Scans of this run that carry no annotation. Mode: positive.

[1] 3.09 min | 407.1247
120.082|96
132.085|64
136.073|81
144.076|59
146.059|97
147.062|53
147.120|49
164.069|66
192.117|47
201.097|79
201.883|48
202.082|494
228.133|48
273.108|59
273.191|49
274.115|66
277.164|64
291.195|51
293.121|56
317.134|49
325.151|1000
326.157|178
331.228|82
361.157|48
387.243|49
388.189|74
405.193|145
405.236|118

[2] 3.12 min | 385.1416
98.063|31
116.069|172
120.082|61
124.075|92
179.092|28
180.101|904
181.103|50
226.159|20
241.101|23
245.125|80
260.058|56
273.124|49
303.168|1000
304.172|245
305.172|41
333.202|22
366.233|25
383.156|28
383.202|42

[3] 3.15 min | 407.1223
107.088|121
116.069|293
120.079|101
126.055|167
127.080|84
134.059|96
139.077|103
146.053|133
147.063|101
165.072|91
202.059|96
202.082|621
211.121|103
222.081|91
227.050|89
273.178|91
293.138|84
309.210|96
325.151|1000
325.200|86
326.155|96
333.201|116
334.096|135
339.216|96
357.244|84
389.191|170
405.181|362
405.229|197

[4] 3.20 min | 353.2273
133.104|573
134.095|980
139.048|1000
144.080|544
147.122|524
183.114|534
227.180|544
241.126|466
247.168|427
257.157|495
259.205|563
269.184|398
271.201|573
272.217|515
275.159|398
275.197|796
287.197|495
289.216|592
291.156|408
293.143|651
299.198|466
317.208|670
335.223|680
336.143|621
337.167|417
351.138|456
351.182|660
351.237|602

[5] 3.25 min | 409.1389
85.051|134
87.083|181
103.047|138
137.061|155
148.073|487
149.073|155
163.970|138
173.096|216
183.114|134
191.134|142
202.083|1000
204.213|224
216.174|155
229.028|155
229.793|147
249.106|168
271.100|177
325.149|401
325.198|194
326.158|259
327.163|892
327.209|138
328.165|147
332.227|147
348.154|151
367.108|147
399.091|142
407.201|297

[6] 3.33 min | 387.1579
108.998|41
109.068|52
121.089|47
126.083|61
134.094|103
136.076|51
175.113|46
180.100|1000
181.104|162
199.107|51
210.060|61
220.135|70
227.120|61
232.095|45
263.141|62
266.129|41
271.079|42
275.165|61
287.188|48
296.134|42
305.184|280
324.146|53
343.168|53
351.181|52
361.146|48
384.112|42
385.172|150
385.216|176

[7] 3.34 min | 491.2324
120.081|833
126.021|277
133.103|187
167.079|177
169.985|177
180.095|201
201.108|225
213.119|201
217.133|397
229.097|550
245.126|373
260.124|211
263.134|402
279.132|234
322.128|187
349.177|182
352.138|206
360.191|450
375.142|196
376.167|1000
377.161|254
394.247|215
423.933|206
449.125|234
467.132|263
473.241|479
488.185|373
489.186|230

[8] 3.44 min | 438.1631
126.022|86
144.046|48
180.104|80
182.071|47
183.113|51
183.152|93
215.138|48
229.152|124
248.077|47
255.120|65
285.158|48
305.095|60
305.179|48
305.245|77
307.101|105
307.175|58
320.096|48
322.194|52
323.098|205
326.201|47
327.146|54
337.180|52
373.175|52
403.698|67
413.748|48
420.156|135
431.724|71
438.162|1000

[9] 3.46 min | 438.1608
99.079|93
131.004|138
139.110|96
180.099|273
213.128|154
216.061|109
229.156|183
293.177|103
305.173|154
306.099|100
318.155|203
323.102|167
339.186|109
340.657|119
341.910|106
344.144|113
347.169|106
373.172|106
380.115|103
385.869|100
387.251|103
393.659|113
418.208|158
420.149|273
421.150|113
436.171|96
436.226|141
438.161|1000

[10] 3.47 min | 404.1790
92.050|53
92.082|57
116.068|108
132.068|57
138.054|91
177.110|56
181.099|78
189.127|53
195.140|67
202.128|61
215.174|53
229.153|1000
230.115|129
230.154|121
239.138|69
241.162|59
245.121|65
293.188|54
307.126|75
338.206|57
367.081|53
371.251|67
374.790|57
385.236|69
386.160|172
394.680|59
402.209|78
404.176|689

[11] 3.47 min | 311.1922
85.065|100
85.104|93
111.080|96
123.114|146
146.077|96
147.060|96
149.011|93
153.066|121
153.140|96
159.046|125
168.139|647
173.094|93
180.107|128
183.145|114
196.130|1000
197.138|182
223.119|121
227.143|157
230.806|182
234.845|114
237.166|107
238.166|96
263.139|146
265.156|174
275.048|100
292.195|217
295.159|292
298.181|100

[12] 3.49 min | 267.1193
83.088|68
105.066|82
113.960|86
117.959|65
119.088|147
120.082|79
123.113|68
135.115|171
157.071|75
158.025|72
171.066|178
181.087|72
190.050|158
192.113|106
192.140|113
202.107|75
204.089|103
207.068|82
213.106|199
221.157|75
228.069|86
233.817|110
238.029|72
240.910|79
245.137|92
248.136|113
250.114|103
267.120|1000

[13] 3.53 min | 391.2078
120.079|309
147.065|137
183.103|172
199.053|147
200.052|119
201.124|126
204.102|137
229.159|119
233.155|161
258.083|133
260.201|168
261.157|274
262.158|130
314.144|116
325.216|133
335.166|116
341.029|130
355.189|137
372.179|302
373.083|133
373.171|182
382.178|140
382.700|123
384.110|158
389.168|361
389.192|716
389.251|246
391.204|1000

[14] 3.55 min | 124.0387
123.037|55
123.054|314
124.039|1000
124.088|216

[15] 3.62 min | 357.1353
76.024|127
95.064|131
109.103|185
112.113|127
125.091|131
147.087|116
171.120|305
175.117|127
183.100|151
203.146|139
211.147|193
229.157|737
230.163|328
233.123|124
239.088|127
275.161|1000
276.125|166
277.174|147
287.085|127
303.136|116
305.177|127
316.124|112
337.733|124
341.169|124
341.241|143
342.078|135
355.218|112
357.136|147

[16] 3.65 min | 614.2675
126.020|150
148.003|326
209.129|76
213.162|82
227.140|148
319.241|198
337.249|330
338.261|140
393.239|98
395.252|208
462.267|1000
463.267|299
480.279|346
481.741|71
484.246|308
485.248|73
498.288|589
499.296|82
500.210|78
502.256|224
516.308|178
517.761|87
520.269|598
521.280|103
533.322|148
536.236|165
538.278|178
596.260|79

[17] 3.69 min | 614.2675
126.022|93
148.001|199
185.129|62
199.145|53
208.059|55
209.134|51
227.143|78
337.251|182
338.251|73
395.254|110
462.267|1000
463.272|281
464.275|52
480.273|214
481.283|77
484.247|214
485.263|68
498.291|318
499.289|128
500.208|61
502.259|134
503.258|77
516.300|64
520.269|511
533.325|173
534.329|52
536.231|125
538.286|108

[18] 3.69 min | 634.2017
500.215|55
501.223|32
518.224|64
519.221|25
536.235|1000
537.239|204
538.237|101
554.246|105
555.250|28

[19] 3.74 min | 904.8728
148.004|63
227.141|77
293.217|58
319.240|83
337.250|311
338.257|77
395.259|152
462.263|1000
463.267|330
464.266|94
480.278|447
481.278|179
482.295|74
484.241|186
498.286|505
499.290|140
500.299|113
502.260|142
504.253|88
516.291|59
520.267|742
521.273|155
522.272|86
538.258|78
596.252|123
613.280|185
614.269|68
618.235|214

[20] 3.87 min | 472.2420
116.071|52
120.080|36
121.089|36
124.078|74
125.096|35
130.047|85
168.065|35
180.100|1000
181.103|153
183.095|34
190.119|34
211.141|40
221.152|34
253.119|33
295.229|47
303.167|449
304.174|100
311.203|38
326.205|36
347.158|379
348.155|34
358.208|38
390.202|35
451.908|38
458.311|44
470.220|116
470.267|63
472.242|737

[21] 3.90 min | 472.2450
119.086|55
124.079|65
137.132|55
153.069|62
154.142|53
169.107|84
179.089|53
180.100|1000
181.105|231
199.124|62
229.155|126
239.126|55
243.128|81
246.150|55
247.085|162
276.098|64
303.167|419
304.167|60
345.141|83
347.159|385
348.163|133
369.185|83
387.161|55
417.236|74
451.167|274
469.261|128
470.273|83
472.243|648

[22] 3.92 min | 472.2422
120.081|34
124.076|62
126.131|25
145.076|23
166.087|25
168.062|25
180.101|1000
181.105|63
235.100|22
268.131|25
291.169|26
293.204|26
296.229|28
303.171|223
304.173|29
347.159|335
348.165|40
451.164|66
472.240|536

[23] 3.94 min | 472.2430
121.088|39
124.077|36
138.093|26
168.062|47
180.101|1000
181.105|110
303.168|258
304.174|45
347.157|424
348.164|44
349.158|21
451.163|30
472.242|585

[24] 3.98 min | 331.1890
119.086|74
141.070|85
155.085|134
160.091|67
161.099|71
168.092|115
171.082|67
173.098|131
187.109|128
193.101|71
205.120|94
209.136|90
211.113|323
211.148|208
213.122|61
225.125|108
239.149|76
249.159|117
254.164|97
267.173|1000
268.176|107
269.183|108
285.183|649
295.168|79
313.179|388
315.181|63
329.171|142
331.185|788

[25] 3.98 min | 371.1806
116.067|41
117.070|37
123.079|50
129.107|37
150.056|32
159.113|48
167.103|56
169.118|47
215.103|33
235.100|36
268.754|46
274.051|35
289.170|33
296.132|41
312.192|81
317.222|74
323.195|36
333.166|46
335.160|33
335.188|48
337.178|39
351.217|85
352.161|50
352.216|35
356.160|41
369.165|78
369.226|88
371.182|1000

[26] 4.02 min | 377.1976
99.079|348
109.103|283
151.109|247
161.094|197
161.132|303
163.112|455
175.112|288
179.139|394
183.115|217
189.116|318
190.071|192
209.118|252
227.125|682
242.183|217
245.137|455
251.180|217
255.138|217
259.203|318
277.214|1000
279.217|258
279.987|197
295.224|909
317.197|247
357.216|258
358.169|449
359.154|202
375.180|379
375.220|510

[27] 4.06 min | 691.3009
120.085|54
180.101|1000
181.104|92
182.107|99
253.187|55
295.223|64
301.152|108
305.187|180
317.147|69
328.159|64
343.206|62
346.179|76
389.015|59
399.119|662
400.121|145
401.114|115
451.167|59
468.247|55
470.264|718
471.269|145
472.263|54
536.239|72
552.223|205
570.216|67
574.833|67
658.348|58
689.277|65
691.298|303

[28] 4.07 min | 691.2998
142.087|77
151.114|85
180.101|1000
181.106|111
197.118|69
213.123|113
223.121|89
301.150|188
303.169|161
305.176|145
327.165|163
328.173|89
344.181|97
345.181|163
399.118|583
400.130|171
468.261|111
470.271|734
471.260|250
480.284|155
496.155|85
516.181|141
528.284|83
536.241|188
552.217|159
651.215|79
652.194|91
691.301|349

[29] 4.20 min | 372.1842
127.076|185
133.098|303
145.099|126
147.063|130
147.999|130
149.099|134
155.084|185
159.116|231
166.078|160
199.151|176
211.151|256
237.164|202
245.114|370
262.206|155
267.177|164
275.193|160
283.082|147
311.197|176
318.167|130
328.169|151
329.169|130
352.158|139
353.167|698
353.245|786
354.178|193
355.179|181
370.180|193
372.185|1000

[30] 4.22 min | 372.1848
99.083|108
123.121|108
133.099|208
147.118|115
167.990|95
197.132|208
207.108|103
211.147|169
215.136|169
223.172|115
227.067|95
239.179|118
245.114|195
247.113|100
271.204|97
307.253|95
311.196|133
313.182|103
335.226|100
352.159|113
353.169|1000
353.239|669
354.184|131
354.247|154
354.656|95
355.257|133
370.178|133
372.184|731

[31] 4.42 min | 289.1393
93.056|440
109.025|600
121.102|460
138.089|540
139.003|440
143.084|520
145.051|460
167.917|720
173.125|620
175.079|520
183.084|620
187.091|660
202.099|600
231.144|740
239.175|540
245.145|600
252.098|780
257.084|500
261.143|680
265.124|700
269.033|800
269.246|660
274.139|660
277.126|580
279.086|500
280.099|1000
283.088|720
287.046|540

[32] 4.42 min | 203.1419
119.090|53
129.045|33
134.014|35
134.103|46
136.127|44
142.076|92
145.099|44
155.085|99
156.089|72
157.099|44
158.098|64
161.094|48
161.135|75
163.102|86
167.141|39
169.098|53
170.112|44
171.064|81
174.096|39
175.110|79
185.126|39
188.118|31
203.140|1000

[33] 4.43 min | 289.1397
81.067|109
143.088|90
145.101|95
149.016|109
151.052|109
159.117|98
166.033|71
166.089|147
173.134|68
180.090|82
196.106|87
205.114|79
210.103|82
217.119|112
220.976|65
227.071|84
228.171|65
229.157|74
230.161|65
233.095|90
244.081|101
252.228|112
266.155|90
269.146|98
270.235|125
273.070|90
276.133|68
289.137|1000

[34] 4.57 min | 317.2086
93.073|400
95.048|431
107.086|415
123.114|415
124.073|508
131.086|784
141.153|523
155.093|446
185.088|462
189.119|477
197.132|415
198.091|538
200.150|415
201.058|569
209.120|661
217.085|431
223.085|492
251.112|523
259.152|462
269.188|661
271.145|538
285.330|523
290.156|1000
299.200|954
300.201|508
301.213|631
315.162|538
315.181|661

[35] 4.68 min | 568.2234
209.081|32
213.159|31
300.130|41
355.256|51
393.209|200
394.210|58
411.221|481
412.224|130
413.210|32
413.271|38
429.228|271
430.235|75
431.230|47
438.246|32
447.239|364
448.240|68
465.252|112
491.172|69
509.185|64
519.284|43
527.198|590
528.196|139
529.205|66
543.188|37
545.209|1000
546.211|223
547.210|97
566.354|48

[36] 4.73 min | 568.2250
355.273|38
373.275|45
393.213|177
394.214|70
409.200|35
410.205|34
411.218|588
412.216|69
413.265|32
429.229|398
430.240|74
431.236|38
445.225|38
447.241|232
448.240|73
465.250|100
466.254|42
491.173|75
509.190|98
510.191|71
527.199|636
528.196|93
529.179|40
545.103|44
545.209|1000
546.207|283
547.212|90
549.208|35

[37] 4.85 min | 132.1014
86.098|745
101.939|52
122.020|127
132.100|1000

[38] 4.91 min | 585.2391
81.072|68
211.148|83
297.124|69
307.141|87
330.155|62
346.187|73
421.236|169
427.189|62
439.252|208
451.247|68
454.251|68
457.269|250
458.264|66
463.206|108
464.207|126
465.213|68
469.275|99
471.307|181
476.278|68
487.271|323
488.279|91
505.278|183
506.284|171
567.227|99
582.366|115
583.360|135
583.390|131
585.239|1000

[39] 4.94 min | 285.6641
124.119|82
131.080|133
133.103|110
144.069|86
147.115|141
151.065|149
161.131|110
170.074|80
185.083|112
190.093|186
196.107|90
197.095|120
197.145|92
206.115|349
215.120|408
224.123|908
233.130|580
236.130|135
242.132|773
251.102|92
251.140|592
253.104|96
260.145|1000
263.152|143
266.873|78
269.112|82
271.127|80
272.156|551

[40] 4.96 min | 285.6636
84.019|71
95.090|71
105.070|85
107.084|71
116.862|70
171.072|102
183.095|71
191.106|117
200.113|230
203.097|89
206.112|461
215.117|326
216.119|131
218.132|67
224.124|1000
225.127|184
233.129|578
234.135|81
242.134|635
251.138|508
254.145|163
260.143|525
263.148|352
269.139|106
271.119|102
272.154|869
274.152|138
275.135|74

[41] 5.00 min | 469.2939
159.115|121
355.260|508
356.263|253
373.273|224
392.248|129
393.209|106
401.253|181
410.259|366
410.758|176
411.222|213
419.261|613
419.766|304
428.268|249
429.229|558
430.232|141
431.274|119
446.277|306
446.779|163
447.240|1000
448.243|203
448.782|111
449.244|133
449.287|106
457.789|617
458.288|250
465.251|748
466.255|210
467.247|114

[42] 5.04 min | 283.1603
81.072|233
83.087|152
98.076|129
144.068|112
159.121|157
161.134|155
171.028|132
183.079|115
185.135|199
187.101|152
197.108|163
197.130|152
201.012|118
206.113|517
215.116|579
224.126|641
228.126|149
233.130|320
237.984|112
242.138|584
242.297|112
251.141|1000
260.145|646
263.150|185
269.105|155
270.128|112
272.158|208
277.132|110

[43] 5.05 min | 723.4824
135.114|38
159.116|78
161.130|49
171.113|39
173.132|46
199.148|46
215.179|41
241.193|36
245.155|40
251.182|83
269.187|146
270.190|37
297.186|57
313.215|35
315.194|397
316.199|107
319.237|49
337.251|85
355.214|31
355.260|1000
356.264|240
357.263|40
373.274|998
374.276|232
389.264|30
391.284|262
392.287|51
723.481|44

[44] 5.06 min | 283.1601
134.012|92
135.119|101
144.087|115
150.060|86
155.000|106
174.092|92
178.104|95
192.117|83
196.096|109
197.103|138
200.107|83
206.115|365
210.021|167
215.119|788
215.154|86
224.125|865
233.129|1000
236.135|135
242.134|902
244.836|95
251.139|615
253.838|103
260.111|103
260.141|615
261.120|95
269.153|95
272.155|419
274.157|121

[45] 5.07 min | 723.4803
131.086|26
147.116|30
159.115|70
161.132|38
173.132|30
195.126|48
213.160|34
235.168|33
241.193|29
249.186|26
251.175|40
269.189|106
270.194|43
315.193|352
316.196|83
337.253|69
338.250|30
355.263|882
356.264|240
373.272|1000
374.274|266
375.281|38
389.192|29
391.282|290
392.288|45
393.277|35
409.292|34
723.488|34

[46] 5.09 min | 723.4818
133.100|38
147.116|40
159.117|64
161.132|48
165.128|31
173.129|48
177.126|37
185.130|28
199.151|34
211.149|34
213.166|55
215.139|29
251.178|69
254.205|29
255.211|38
269.188|98
315.193|238
316.200|95
337.252|125
343.256|34
355.261|833
356.264|215
371.261|35
373.271|1000
374.276|208
391.283|262
392.283|83
409.297|29

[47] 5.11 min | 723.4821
119.084|65
149.092|64
149.130|44
159.118|40
161.132|84
173.131|69
193.119|57
203.142|54
205.113|55
209.137|41
213.162|48
241.191|61
253.188|49
269.190|156
270.193|62
315.197|296
316.201|51
337.251|107
338.246|56
353.250|132
355.191|51
355.262|1000
356.268|145
357.268|60
373.270|991
374.276|325
391.281|236
392.282|84

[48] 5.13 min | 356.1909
123.079|223
144.087|163
145.100|372
149.134|437
159.114|484
162.136|172
173.131|624
181.119|186
185.131|265
193.157|163
199.150|354
201.112|154
237.166|228
241.194|372
245.154|163
265.256|181
277.213|163
309.259|167
312.174|172
319.197|177
322.738|163
336.207|167
336.238|158
337.176|954
337.246|265
338.126|172
338.182|158
356.190|1000

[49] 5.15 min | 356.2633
83.087|597
119.082|436
125.102|645
133.072|500
135.114|758
145.079|468
147.116|822
161.133|710
171.113|436
181.121|452
198.134|452
199.151|710
219.126|484
221.158|613
227.130|468
247.211|484
253.202|565
254.070|500
254.201|629
263.189|581
277.170|629
319.233|597
337.176|694
337.212|532
337.244|807
337.411|484
354.211|565
354.260|1000

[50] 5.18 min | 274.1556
85.058|102
94.075|95
113.963|229
131.004|95
163.111|92
166.079|123
169.038|127
169.094|148
173.134|127
177.165|95
186.074|106
207.110|113
224.123|1000
225.131|106
233.126|708
234.130|130
242.133|500
244.847|116
245.133|113
251.109|158
251.181|95
253.140|106
254.146|120
255.157|285
263.152|299
264.134|99
264.150|109
272.149|423

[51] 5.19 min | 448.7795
119.085|80
135.085|67
141.073|86
159.116|148
207.135|69
343.264|82
353.251|68
355.259|204
356.268|86
409.755|75
410.259|140
410.758|155
411.218|141
413.296|69
419.763|67
427.263|73
428.271|144
428.765|144
429.227|418
430.241|72
436.271|205
437.277|241
437.778|72
446.281|1000
446.779|437
447.198|72
447.239|635
447.271|273

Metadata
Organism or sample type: Mus musculus
Mass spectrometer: maXis
Preparation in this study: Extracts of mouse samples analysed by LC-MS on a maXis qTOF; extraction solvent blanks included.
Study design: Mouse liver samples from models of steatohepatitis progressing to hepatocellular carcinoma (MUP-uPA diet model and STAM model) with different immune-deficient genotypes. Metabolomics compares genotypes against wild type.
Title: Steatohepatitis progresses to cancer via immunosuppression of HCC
